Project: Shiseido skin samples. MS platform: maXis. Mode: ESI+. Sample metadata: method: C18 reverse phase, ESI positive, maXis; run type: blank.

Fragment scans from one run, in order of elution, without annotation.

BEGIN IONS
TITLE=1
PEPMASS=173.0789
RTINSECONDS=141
102.032 56
106.966 42
115.003 27
124.973 152
133.019 9
133.979 342
136.947 17
142.984 67
144.050 71
170.994 20
173.078 999
END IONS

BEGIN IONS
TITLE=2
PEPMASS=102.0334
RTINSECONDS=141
84.959 999
END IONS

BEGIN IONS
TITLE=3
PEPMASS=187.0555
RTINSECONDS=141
92.952 279
138.990 260
149.035 300
154.856 55
158.854 55
163.012 245
170.959 144
176.048 328
177.088 282
180.002 83
181.036 181
187.059 999
END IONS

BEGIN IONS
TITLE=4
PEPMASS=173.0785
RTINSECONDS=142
97.959 92
124.976 136
132.960 55
133.016 61
133.979 113
146.030 132
149.008 47
149.067 98
151.026 105
151.044 70
155.110 77
161.025 103
173.079 999
END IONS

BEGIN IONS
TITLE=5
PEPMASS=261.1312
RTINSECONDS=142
140.041 102
174.993 54
176.982 326
194.989 189
198.008 80
203.028 40
213.027 20
217.070 72
218.966 60
219.027 139
219.075 15
232.970 47
237.040 55
237.915 31
239.122 83
242.963 72
244.946 56
245.122 45
248.938 40
254.955 42
255.084 9
261.130 999
END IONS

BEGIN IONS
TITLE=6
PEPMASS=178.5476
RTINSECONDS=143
84.962 542
102.965 325
112.952 300
113.962 257
115.984 57
134.945 314
137.075 225
141.959 211
151.101 400
155.028 264
161.013 999
165.999 264
167.042 824
170.967 382
END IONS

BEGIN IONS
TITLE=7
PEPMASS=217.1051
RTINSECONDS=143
120.948 60
135.137 43
138.962 48
140.968 51
152.965 41
153.001 56
156.974 81
157.957 64
167.202 16
170.057 10
174.981 247
175.987 63
176.114 39
176.224 13
176.981 186
180.970 47
188.061 29
189.001 30
189.072 39
194.994 74
199.131 52
209.083 62
212.997 21
213.110 65
217.106 999
END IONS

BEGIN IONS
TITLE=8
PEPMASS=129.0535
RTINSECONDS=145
98.021 162
105.036 89
111.972 126
117.015 145
129.053 999
END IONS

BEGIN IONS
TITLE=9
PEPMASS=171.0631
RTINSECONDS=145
95.052 85
110.039 137
116.930 141
117.020 34
124.973 54
128.050 90
133.978 114
135.120 137
135.976 30
140.000 163
142.985 103
143.997 63
148.110 118
163.073 101
165.062 106
168.984 118
171.062 999
END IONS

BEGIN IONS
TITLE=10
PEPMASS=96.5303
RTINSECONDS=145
97.007 999
END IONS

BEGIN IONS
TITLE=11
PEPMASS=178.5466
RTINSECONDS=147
84.959 194
85.010 116
89.060 287
102.969 188
114.029 316
132.032 235
137.036 177
141.957 258
143.000 168
143.990 290
148.069 382
158.035 304
159.970 391
160.989 255
161.012 999
162.008 304
164.053 43
167.038 348
168.086 336
176.040 174
END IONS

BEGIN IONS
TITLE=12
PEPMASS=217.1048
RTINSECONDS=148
99.987 51
135.116 42
151.938 44
156.973 96
163.109 54
173.076 65
174.986 232
176.046 59
176.978 36
186.986 47
187.054 63
192.989 38
194.990 180
198.007 37
198.964 49
217.104 999
END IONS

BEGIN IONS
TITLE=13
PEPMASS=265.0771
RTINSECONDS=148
84.972 118
106.998 180
129.070 82
132.961 100
133.979 116
161.013 96
180.979 73
191.060 63
193.951 112
198.993 92
200.100 124
207.009 73
212.910 106
219.076 183
225.144 76
229.032 81
229.140 77
233.009 123
237.034 94
237.108 64
239.089 65
243.018 77
246.229 77
247.062 239
248.947 74
255.094 264
257.917 61
265.077 999
END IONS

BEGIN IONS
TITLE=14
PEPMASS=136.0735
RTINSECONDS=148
91.053 112
125.037 112
125.055 177
127.005 27
134.045 144
136.074 999
END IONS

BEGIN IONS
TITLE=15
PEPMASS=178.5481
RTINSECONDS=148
84.959 457
97.969 450
102.962 660
124.991 640
133.090 503
140.022 718
147.063 999
148.065 575
149.033 790
155.856 104
158.028 855
159.968 875
159.997 470
161.022 424
161.035 496
162.008 705
167.039 692
167.081 255
168.041 777
168.156 124
171.148 124
175.980 437
END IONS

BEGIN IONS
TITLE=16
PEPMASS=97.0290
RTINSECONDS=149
96.044 309
97.007 999
END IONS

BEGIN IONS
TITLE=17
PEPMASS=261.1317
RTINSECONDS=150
84.962 45
102.028 46
131.136 10
157.056 55
158.051 44
163.025 16
167.985 70
168.982 33
169.052 58
170.966 43
176.980 121
177.006 44
183.014 50
184.956 24
191.006 47
191.095 60
194.992 137
196.906 46
196.992 14
218.048 46
219.021 12
225.063 41
226.944 72
235.049 56
239.933 46
242.081 53
245.143 28
261.130 999
END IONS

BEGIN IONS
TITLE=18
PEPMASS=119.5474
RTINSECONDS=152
84.960 999
97.991 58
102.971 402
104.972 30
114.966 31
116.000 84
END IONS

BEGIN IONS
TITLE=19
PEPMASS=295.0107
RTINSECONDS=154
180.915 87
183.064 118
198.925 196
199.929 103
201.064 129
211.960 113
212.923 152
216.939 324
218.938 195
234.949 870
235.951 138
236.058 101
236.949 176
239.930 146
250.952 104
251.099 120
251.917 124
252.963 999
255.097 119
263.918 148
265.084 203
275.054 105
275.986 96
276.934 129
277.088 96
277.995 143
289.895 92
293.146 96
END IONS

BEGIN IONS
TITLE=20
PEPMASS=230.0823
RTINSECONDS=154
131.035 642
148.051 660
152.948 946
164.079 999
166.926 803
182.073 990
183.135 687
187.125 856
191.036 803
191.175 535
194.983 518
202.096 660
211.988 268
212.021 535
213.005 473
213.061 508
214.919 375
END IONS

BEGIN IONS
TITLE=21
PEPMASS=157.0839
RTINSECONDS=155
97.991 53
115.968 91
116.001 32
120.982 57
124.973 22
134.978 52
138.987 71
157.084 999
END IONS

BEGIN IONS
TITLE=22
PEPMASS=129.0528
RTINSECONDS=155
84.079 93
93.960 99
108.040 81
110.012 137
129.053 999
END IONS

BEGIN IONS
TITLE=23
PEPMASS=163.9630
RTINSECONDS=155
83.086 358
86.955 423
102.972 478
106.959 179
138.995 999
142.036 457
142.984 329
144.015 73
145.106 384
147.077 444
156.992 371
END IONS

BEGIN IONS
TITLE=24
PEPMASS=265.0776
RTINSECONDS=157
84.959 136
97.988 215
109.026 187
115.075 112
136.073 141
140.027 154
149.024 126
165.051 127
188.971 119
229.242 89
230.924 169
232.292 154
237.080 119
241.100 152
242.035 143
242.090 175
242.113 229
243.113 145
244.925 248
246.187 115
247.066 229
247.121 40
255.098 390
256.094 115
265.076 999
END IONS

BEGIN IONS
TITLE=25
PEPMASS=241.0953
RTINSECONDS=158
95.086 201
102.089 153
120.989 254
129.052 391
133.090 218
138.991 161
151.094 111
156.984 246
157.998 145
168.907 163
172.997 254
173.928 161
176.980 354
181.983 175
183.939 206
191.001 254
194.968 201
194.991 282
198.963 109
205.160 145
212.048 127
212.910 32
214.920 185
221.947 167
225.069 151
241.093 999
END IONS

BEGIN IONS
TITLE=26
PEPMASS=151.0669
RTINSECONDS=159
89.062 673
125.964 428
127.012 659
129.981 387
140.062 584
142.986 584
149.062 999
149.084 224
151.068 931
END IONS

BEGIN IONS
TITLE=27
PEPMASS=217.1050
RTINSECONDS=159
138.965 62
140.089 37
151.024 42
156.966 61
157.080 58
163.110 39
167.035 56
169.021 54
174.989 332
175.981 60
180.947 38
180.966 113
185.068 77
192.997 81
194.989 42
195.113 72
198.954 111
200.925 39
217.104 999
END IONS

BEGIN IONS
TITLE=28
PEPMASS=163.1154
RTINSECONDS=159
84.961 205
93.042 83
102.973 72
103.032 109
105.023 82
106.961 65
107.053 18
111.051 51
117.975 66
118.043 46
120.025 72
127.091 119
133.980 79
138.988 98
140.064 85
141.035 44
141.861 20
142.014 54
143.993 49
145.006 54
145.103 173
156.051 25
163.115 999
END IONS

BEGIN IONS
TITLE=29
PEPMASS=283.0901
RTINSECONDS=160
104.041 147
117.088 105
129.057 113
150.045 155
155.921 171
180.006 175
186.911 101
205.086 224
215.124 131
229.054 194
231.056 149
231.086 113
237.903 101
239.145 115
241.105 309
242.106 180
247.066 116
255.030 101
255.105 101
256.094 101
256.907 96
257.112 97
261.103 95
263.126 130
265.077 999
266.080 104
281.184 108
283.093 506
END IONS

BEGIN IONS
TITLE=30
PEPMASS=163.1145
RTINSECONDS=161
84.959 267
90.049 279
95.019 170
104.970 202
108.070 101
117.073 257
120.048 46
120.981 183
125.043 199
127.089 214
135.013 259
137.056 569
142.975 65
143.999 675
148.936 94
149.071 55
151.069 269
152.962 230
153.059 245
156.979 166
159.014 142
160.074 276
163.113 999
END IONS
